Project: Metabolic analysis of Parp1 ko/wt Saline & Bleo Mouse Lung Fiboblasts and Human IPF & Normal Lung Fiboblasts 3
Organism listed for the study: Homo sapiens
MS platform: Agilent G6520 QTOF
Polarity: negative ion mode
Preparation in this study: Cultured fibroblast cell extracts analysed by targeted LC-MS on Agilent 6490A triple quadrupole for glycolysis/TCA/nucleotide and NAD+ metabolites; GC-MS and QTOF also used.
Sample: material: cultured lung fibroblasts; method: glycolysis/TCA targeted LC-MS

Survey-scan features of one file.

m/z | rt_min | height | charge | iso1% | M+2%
792.564 | 27.91 | 2.2e3 | - | - | -
152.934 | 27.93 | 8.1e2 | - | - | -
248.043 | 27.95 | 1.6e3 | - | - | -
768.528 | 27.96 | 2.1e3 | - | - | -
818.572 | 27.96 | 9.1e2 | - | - | -
325.182 | 27.96 | 8.3e2 | - | - | -
487.287 | 27.98 | 7.7e2 | - | - | -
121.032 | 28.00 | 9.2e2 | - | - | -
265.147 | 28.01 | 1.8e3 | - | - | -
793.571 | 28.01 | 1.2e3 | - | - | -
1176.226 | 28.01 | 8.8e2 | - | - | -
299.005 | 28.01 | 8.2e2 | - | - | -
305.020 | 28.01 | 7.5e2 | - | - | -
325.016 | 28.03 | 9.4e2 | - | - | -
174.955 | 28.05 | 1.2e3 | - | - | -
195.031 | 28.05 | 7.5e2 | - | - | -
211.063 | 28.05 | 7.5e2 | - | - | -
487.283 | 28.06 | 7.0e2 | - | - | -
728.993 | 28.08 | 7.3e2 | - | - | -
232.924 | 28.11 | 2.2e3 | - | - | -
297.152 | 28.11 | 1.4e3 | - | - | -
263.055 | 28.11 | 1.1e3 | - | - | -
750.535 | 28.11 | 8.3e2 | - | - | -
388.132 | 28.11 | 7.4e2 | - | - | -
269.242 | 28.11 | 7.2e2 | - | - | -
770.527 | 28.13 | 9.0e2 | - | - | -
257.817 | 28.13 | 8.5e2 | - | - | -
171.102 | 28.15 | 1.4e3 | - | - | -
174.988 | 28.15 | 7.4e2 | - | - | -
487.289 | 28.16 | 8.7e2 | - | - | -
288.910 | 28.16 | 7.5e2 | - | - | -
248.046 | 28.18 | 1.4e3 | - | - | -
293.175 | 28.18 | 1.3e3 | - | - | -
297.149 | 28.18 | 1.0e3 | - | - | -
199.169 | 28.20 | 7.5e2 | - | - | -
959.979 | 28.21 | 1.6e3 | - | - | -
725.511 | 28.21 | 1.1e3 | 1 | 47 | -
286.912 | 28.21 | 9.0e2 | - | - | -
312.170 | 28.21 | 7.9e2 | - | - | -
339.033 | 28.21 | 7.5e2 | - | - | -
195.033 | 28.21 | 7.3e2 | - | - | -
647.463 | 28.25 | 1.2e3 | - | - | -
423.094 | 28.26 | 8.3e2 | - | - | -
325.019 | 28.30 | 1.1e3 | - | - | -
1034.989 | 28.31 | 1.4e3 | - | - | -
263.052 | 28.35 | 1.3e3 | - | - | -
325.015 | 28.35 | 1.2e3 | - | - | -
725.503 | 28.35 | 1.0e3 | - | - | -
271.157 | 28.35 | 8.9e2 | - | - | -
423.090 | 28.36 | 8.3e2 | - | - | -
227.201 | 28.38 | 1.8e3 | - | - | -
176.895 | 28.38 | 1.1e3 | - | - | -
209.070 | 28.38 | 1.0e3 | - | - | -
271.084 | 28.39 | 1.0e3 | - | - | -
112.985 | 28.41 | 1.2e3 | - | - | -
248.042 | 28.43 | 1.7e3 | - | - | -
305.021 | 28.43 | 9.8e2 | - | - | -
174.986 | 28.45 | 8.6e2 | - | - | -
269.244 | 28.45 | 7.9e2 | - | - | -
155.944 | 28.45 | 7.0e2 | - | - | -
325.022 | 28.46 | 1.1e3 | - | - | -
281.248 | 28.48 | 1.4e3 | - | - | -
345.087 | 28.48 | 1.2e3 | - | - | -
293.177 | 28.49 | 1.4e3 | - | - | -
209.066 | 28.49 | 1.0e3 | - | - | -
417.072 | 28.49 | 7.4e2 | - | - | -
263.053 | 28.53 | 1.2e3 | - | - | -
143.105 | 28.53 | 1.1e3 | - | - | -
174.954 | 28.53 | 1.1e3 | - | - | -
357.929 | 28.54 | 7.1e2 | - | - | -
274.051 | 28.56 | 1.4e3 | - | - | -
941.007 | 28.58 | 7.1e2 | - | - | -
299.003 | 28.59 | 8.1e2 | - | - | -
693.973 | 28.59 | 7.7e2 | - | - | -
711.473 | 28.61 | 8.0e2 | - | - | -
174.057 | 28.63 | 7.4e2 | - | - | -
723.493 | 28.64 | 1.4e3 | - | - | -
199.169 | 28.66 | 1.0e3 | - | - | -
255.823 | 28.66 | 7.3e2 | - | - | -
316.060 | 28.68 | 7.6e2 | - | - | -
176.990 | 28.69 | 9.0e2 | - | - | -
279.230 | 28.69 | 7.3e2 | - | - | -
305.024 | 28.71 | 7.7e2 | - | - | -
281.247 | 28.73 | 1.2e3 | - | - | -
339.031 | 28.73 | 8.2e2 | - | - | -
129.090 | 28.74 | 9.9e2 | - | - | -
191.019 | 28.76 | 7.6e2 | - | - | -
728.997 | 28.78 | 7.8e2 | - | - | -
1008.003 | 28.81 | 1.0e3 | - | - | -
327.015 | 28.81 | 7.0e2 | - | - | -
713.486 | 28.81 | 7.0e2 | - | - | -
227.200 | 28.83 | 2.0e3 | - | - | -
281.248 | 28.86 | 1.3e3 | - | - | -
250.039 | 28.88 | 7.2e2 | - | - | -
235.182 | 28.91 | 1.4e3 | - | - | -
208.073 | 28.91 | 1.3e3 | - | - | -
242.218 | 28.91 | 7.2e2 | - | - | -
723.488 | 28.93 | 1.5e3 | - | - | -
728.991 | 28.93 | 1.1e3 | - | - | -
130.087 | 28.98 | 8.7e2 | - | - | -
176.897 | 28.98 | 7.5e2 | - | - | -
325.016 | 29.03 | 1.1e3 | - | - | -
177.039 | 29.03 | 9.8e2 | - | - | -
209.069 | 29.03 | 7.1e2 | - | - | -
199.166 | 29.04 | 8.1e2 | - | - | -
136.931 | 29.06 | 1.7e3 | - | - | -
150.935 | 29.06 | 8.1e2 | - | - | -
263.051 | 29.08 | 1.4e3 | - | - | -
250.979 | 29.08 | 8.9e2 | - | - | -
736.483 | 29.09 | 7.3e2 | - | - | -
210.930 | 29.11 | 2.2e3 | - | - | -
132.995 | 29.11 | 7.1e2 | - | - | -
281.247 | 29.13 | 1.6e3 | - | - | -
195.905 | 29.13 | 1.3e3 | - | - | -
345.091 | 29.13 | 9.3e2 | - | - | -
196.905 | 29.13 | 7.0e2 | - | - | -
208.071 | 29.14 | 1.5e3 | - | - | -
312.173 | 29.16 | 8.0e2 | - | - | -
269.239 | 29.18 | 7.8e2 | - | - | -
176.989 | 29.19 | 9.8e2 | - | - | -
271.084 | 29.19 | 8.0e2 | - | - | -
297.151 | 29.23 | 1.1e3 | - | - | -
121.032 | 29.26 | 1.3e3 | - | - | -
682.588 | 29.26 | 9.7e2 | 1 | 46 | -
897.013 | 29.26 | 8.0e2 | - | - | -
269.246 | 29.26 | 7.4e2 | - | - | -
176.044 | 29.28 | 2.0e3 | - | - | -
116.072 | 29.28 | 7.1e2 | - | - | -
208.071 | 29.29 | 1.7e3 | - | - | -
736.485 | 29.29 | 8.4e2 | - | - | -
250.039 | 29.29 | 8.0e2 | - | - | -
293.177 | 29.31 | 1.5e3 | - | - | -
711.473 | 29.31 | 8.5e2 | 2 | 83 | -
725.500 | 29.33 | 1.2e3 | - | - | -
286.102 | 29.33 | 7.0e2 | - | - | -
211.065 | 29.33 | 7.0e2 | - | - | -
423.089 | 29.34 | 7.9e2 | - | - | -
177.042 | 29.36 | 8.5e2 | - | - | -
699.486 | 29.36 | 7.5e2 | - | - | -
235.182 | 29.38 | 1.3e3 | - | - | -
209.066 | 29.38 | 7.2e2 | - | - | -
263.054 | 29.39 | 1.4e3 | - | - | -
271.084 | 29.39 | 7.9e2 | - | - | -
132.899 | 29.41 | 1.4e3 | - | - | -
176.986 | 29.41 | 1.1e3 | - | - | -
726.517 | 29.43 | 7.2e2 | 1 | 64 | -
199.168 | 29.44 | 9.0e2 | - | - | -
305.018 | 29.44 | 7.0e2 | - | - | -
271.156 | 29.46 | 8.3e2 | - | - | -
248.041 | 29.51 | 1.5e3 | - | - | -
263.051 | 29.51 | 1.3e3 | - | - | -
673.483 | 29.54 | 8.1e2 | - | - | -
248.043 | 29.56 | 1.8e3 | - | - | -
725.994 | 29.56 | 8.0e2 | - | - | -
174.951 | 29.56 | 7.8e2 | - | - | -
281.245 | 29.58 | 1.2e3 | 1 | 24 | -
121.032 | 29.58 | 1.2e3 | - | - | -
209.070 | 29.58 | 7.0e2 | - | - | -
196.903 | 29.61 | 7.6e2 | - | - | -
316.063 | 29.63 | 7.9e2 | - | - | -
723.486 | 29.68 | 1.4e3 | - | - | -
263.055 | 29.68 | 1.1e3 | - | - | -
192.908 | 29.68 | 7.7e2 | - | - | -
253.216 | 29.69 | 1.7e3 | - | - | -
284.267 | 29.71 | 1.4e3 | - | - | -
1008.005 | 29.71 | 1.0e3 | - | - | -
299.002 | 29.71 | 8.8e2 | - | - | -
325.019 | 29.73 | 1.3e3 | - | - | -
297.153 | 29.73 | 1.0e3 | - | - | -
726.503 | 29.73 | 8.8e2 | - | - | -
174.989 | 29.73 | 8.7e2 | - | - | -
682.590 | 29.74 | 1.1e3 | - | - | -
325.013 | 29.74 | 9.2e2 | - | - | -
183.006 | 29.74 | 7.3e2 | - | - | -
248.045 | 29.76 | 1.4e3 | - | - | -
286.911 | 29.76 | 1.3e3 | - | - | -
211.064 | 29.78 | 7.9e2 | - | - | -
177.038 | 29.79 | 9.4e2 | - | - | -
1046.004 | 29.79 | 8.8e2 | - | - | -
423.091 | 29.81 | 8.0e2 | - | - | -
339.031 | 29.81 | 7.6e2 | - | - | -
286.915 | 29.81 | 7.5e2 | - | - | -
724.986 | 29.83 | 1.1e3 | - | - | -
325.182 | 29.84 | 7.9e2 | - | - | -
116.972 | 29.86 | 1.2e3 | - | - | -
151.049 | 29.86 | 9.0e2 | - | - | -
999.009 | 29.86 | 7.1e2 | - | - | -
274.051 | 29.89 | 1.4e3 | - | - | -
357.930 | 29.89 | 7.4e2 | - | - | -
138.020 | 29.89 | 7.3e2 | - | - | -
250.036 | 29.93 | 7.9e2 | - | - | -
130.088 | 29.96 | 9.2e2 | - | - | -
736.483 | 29.96 | 8.2e2 | - | - | -
195.031 | 29.96 | 7.4e2 | - | - | -
271.085 | 29.98 | 8.6e2 | - | - | -
897.018 | 29.98 | 8.3e2 | - | - | -
258.917 | 29.98 | 7.5e2 | - | - | -
299.004 | 29.98 | 7.1e2 | - | - | -
673.479 | 29.98 | 7.0e2 | - | - | -
325.018 | 30.01 | 9.4e2 | - | - | -
